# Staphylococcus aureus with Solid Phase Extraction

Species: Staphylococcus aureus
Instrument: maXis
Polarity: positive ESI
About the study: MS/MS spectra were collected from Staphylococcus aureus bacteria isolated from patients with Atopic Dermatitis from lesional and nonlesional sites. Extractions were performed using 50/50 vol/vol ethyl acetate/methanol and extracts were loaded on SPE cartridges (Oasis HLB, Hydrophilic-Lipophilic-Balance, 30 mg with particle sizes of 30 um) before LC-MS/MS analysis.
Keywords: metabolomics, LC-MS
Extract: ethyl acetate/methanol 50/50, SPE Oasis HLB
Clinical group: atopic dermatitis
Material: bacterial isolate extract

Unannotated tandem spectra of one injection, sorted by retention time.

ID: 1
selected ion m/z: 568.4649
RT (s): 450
peak 204.079 I=40
peak 221.139 I=16
peak 231.132 I=24
peak 281.092 I=32
peak 311.293 I=100
peak 312.292 I=13
peak 328.862 I=24
peak 350.930 I=19
peak 362.927 I=26
peak 368.318 I=48
peak 368.350 I=84
peak 371.945 I=22
peak 423.238 I=31
peak 566.531 I=26
$$$$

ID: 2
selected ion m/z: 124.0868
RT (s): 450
peak 98.810 I=4
peak 124.086 I=100
$$$$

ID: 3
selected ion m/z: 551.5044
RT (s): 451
peak 159.835 I=8
peak 229.922 I=21
peak 266.915 I=6
peak 288.935 I=15
peak 329.164 I=15
peak 334.843 I=8
peak 355.197 I=29
peak 508.989 I=24
peak 510.984 I=14
peak 532.929 I=8
peak 549.358 I=5
peak 551.500 I=100
$$$$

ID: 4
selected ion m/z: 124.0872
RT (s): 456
peak 107.059 I=8
peak 124.087 I=100
$$$$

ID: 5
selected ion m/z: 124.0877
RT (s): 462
peak 123.078 I=12
peak 124.087 I=100
$$$$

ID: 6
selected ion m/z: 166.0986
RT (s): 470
peak 83.057 I=19
peak 166.100 I=100
$$$$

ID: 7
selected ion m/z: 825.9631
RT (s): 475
peak 182.897 I=24
peak 227.935 I=26
peak 245.893 I=21
peak 247.884 I=19
peak 263.911 I=17
peak 283.123 I=25
peak 358.893 I=20
peak 375.933 I=25
peak 447.923 I=21
peak 511.896 I=22
peak 513.195 I=19
peak 579.946 I=17
peak 695.927 I=30
peak 825.965 I=100
$$$$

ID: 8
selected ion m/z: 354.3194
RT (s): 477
peak 131.092 I=43
peak 158.961 I=13
peak 171.118 I=19
peak 259.974 I=7
peak 275.244 I=14
peak 295.047 I=18
peak 331.281 I=17
peak 331.315 I=61
peak 331.848 I=11
peak 332.301 I=34
peak 332.939 I=6
peak 354.318 I=100
$$$$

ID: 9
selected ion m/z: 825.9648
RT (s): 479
peak 246.882 I=19
peak 263.908 I=18
peak 274.977 I=26
peak 320.949 I=20
peak 333.906 I=17
peak 337.894 I=19
peak 339.906 I=30
peak 358.901 I=28
peak 420.901 I=17
peak 461.215 I=29
peak 560.924 I=20
peak 693.940 I=17
peak 695.951 I=18
peak 825.971 I=100
$$$$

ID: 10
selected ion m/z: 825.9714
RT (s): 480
peak 200.978 I=13
peak 252.890 I=13
peak 262.891 I=13
peak 263.897 I=13
peak 411.076 I=12
peak 469.914 I=21
peak 495.077 I=11
peak 582.916 I=12
peak 694.933 I=11
peak 767.477 I=17
peak 768.476 I=12
peak 782.760 I=13
peak 823.534 I=10
peak 825.968 I=100
$$$$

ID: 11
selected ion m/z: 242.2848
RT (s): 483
peak 184.886 I=13
peak 242.286 I=100
$$$$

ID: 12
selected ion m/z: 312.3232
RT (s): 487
peak 177.011 I=55
peak 270.276 I=100
peak 271.259 I=46
peak 274.136 I=20
$$$$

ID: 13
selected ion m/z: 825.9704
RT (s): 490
peak 175.982 I=100
peak 238.953 I=65
peak 256.926 I=41
peak 264.872 I=47
peak 301.021 I=37
peak 358.884 I=36
peak 386.760 I=46
peak 423.124 I=47
peak 461.436 I=65
peak 473.730 I=32
peak 693.939 I=41
peak 695.907 I=64
peak 822.028 I=60
peak 823.037 I=62
$$$$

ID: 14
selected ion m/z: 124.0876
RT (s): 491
peak 116.970 I=10
peak 124.087 I=100
$$$$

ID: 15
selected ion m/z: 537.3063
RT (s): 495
peak 228.859 I=16
peak 229.050 I=38
peak 282.278 I=100
peak 369.790 I=32
peak 399.117 I=35
peak 451.017 I=34
peak 464.705 I=36
peak 531.087 I=26
peak 535.465 I=36
$$$$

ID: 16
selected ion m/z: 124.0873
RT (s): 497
peak 123.090 I=5
peak 124.035 I=12
peak 124.086 I=100
$$$$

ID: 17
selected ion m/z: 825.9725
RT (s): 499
peak 220.859 I=11
peak 263.898 I=12
peak 267.867 I=11
peak 319.231 I=13
peak 337.897 I=12
peak 357.911 I=14
peak 391.936 I=17
peak 504.240 I=12
peak 539.922 I=11
peak 580.934 I=14
peak 581.964 I=15
peak 583.916 I=15
peak 768.465 I=11
peak 825.969 I=100
$$$$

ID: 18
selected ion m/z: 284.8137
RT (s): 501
peak 97.095 I=95
peak 192.869 I=29
peak 265.261 I=100
$$$$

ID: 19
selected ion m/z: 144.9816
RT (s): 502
peak 121.964 I=100
peak 122.963 I=12
peak 129.869 I=3
peak 131.970 I=8
peak 140.892 I=3
peak 144.984 I=60
$$$$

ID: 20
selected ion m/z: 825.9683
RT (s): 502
peak 242.885 I=12
peak 243.977 I=11
peak 266.885 I=13
peak 305.252 I=10
peak 337.902 I=12
peak 342.769 I=13
peak 347.247 I=11
peak 358.891 I=12
peak 445.235 I=10
peak 474.902 I=12
peak 693.943 I=18
peak 693.987 I=19
peak 808.918 I=11
peak 825.977 I=100
$$$$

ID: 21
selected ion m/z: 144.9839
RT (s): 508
peak 79.099 I=7
peak 85.039 I=22
peak 121.966 I=100
$$$$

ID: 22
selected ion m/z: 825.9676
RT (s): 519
peak 243.077 I=30
peak 261.179 I=34
peak 284.809 I=22
peak 340.370 I=25
peak 357.903 I=29
peak 358.903 I=26
peak 475.206 I=23
peak 527.138 I=32
peak 561.842 I=27
peak 581.930 I=23
peak 582.821 I=25
peak 618.080 I=22
peak 822.640 I=21
peak 825.962 I=100
$$$$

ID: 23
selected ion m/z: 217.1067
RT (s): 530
peak 104.132 I=6
peak 200.086 I=10
peak 201.108 I=26
peak 217.106 I=100
$$$$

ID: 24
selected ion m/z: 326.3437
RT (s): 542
peak 89.054 I=75
peak 222.837 I=40
peak 246.959 I=23
peak 261.892 I=100
peak 298.003 I=24
peak 324.195 I=52
$$$$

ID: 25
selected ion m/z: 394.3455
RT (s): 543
peak 249.811 I=4
peak 251.175 I=18
peak 279.191 I=4
peak 280.067 I=4
peak 300.848 I=4
peak 310.223 I=8
peak 322.253 I=12
peak 323.273 I=10
peak 372.200 I=14
peak 394.342 I=100
$$$$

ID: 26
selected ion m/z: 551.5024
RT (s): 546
peak 95.084 I=20
peak 97.098 I=11
peak 110.098 I=15
peak 190.909 I=13
peak 203.036 I=14
peak 226.947 I=5
peak 271.009 I=14
peak 313.270 I=13
peak 328.323 I=5
peak 392.667 I=5
peak 515.315 I=7
peak 517.284 I=9
peak 537.487 I=19
peak 551.499 I=100
$$$$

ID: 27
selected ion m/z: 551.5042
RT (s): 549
peak 95.088 I=14
peak 109.104 I=10
peak 163.107 I=5
peak 188.011 I=11
peak 197.061 I=9
peak 225.885 I=9
peak 237.111 I=9
peak 296.261 I=6
peak 299.261 I=10
peak 302.070 I=6
peak 365.198 I=5
peak 533.537 I=8
peak 537.461 I=5
peak 551.504 I=100
$$$$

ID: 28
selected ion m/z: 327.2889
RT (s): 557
peak 145.104 I=9
peak 203.854 I=2
peak 261.896 I=6
peak 271.246 I=7
peak 310.317 I=9
peak 327.288 I=100
$$$$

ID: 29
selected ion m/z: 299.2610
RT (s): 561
peak 86.066 I=13
peak 210.015 I=16
peak 243.051 I=6
peak 256.265 I=9
peak 299.257 I=100
$$$$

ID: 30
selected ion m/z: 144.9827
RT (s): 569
peak 117.977 I=8
peak 121.940 I=10
peak 121.965 I=32
peak 144.985 I=100
$$$$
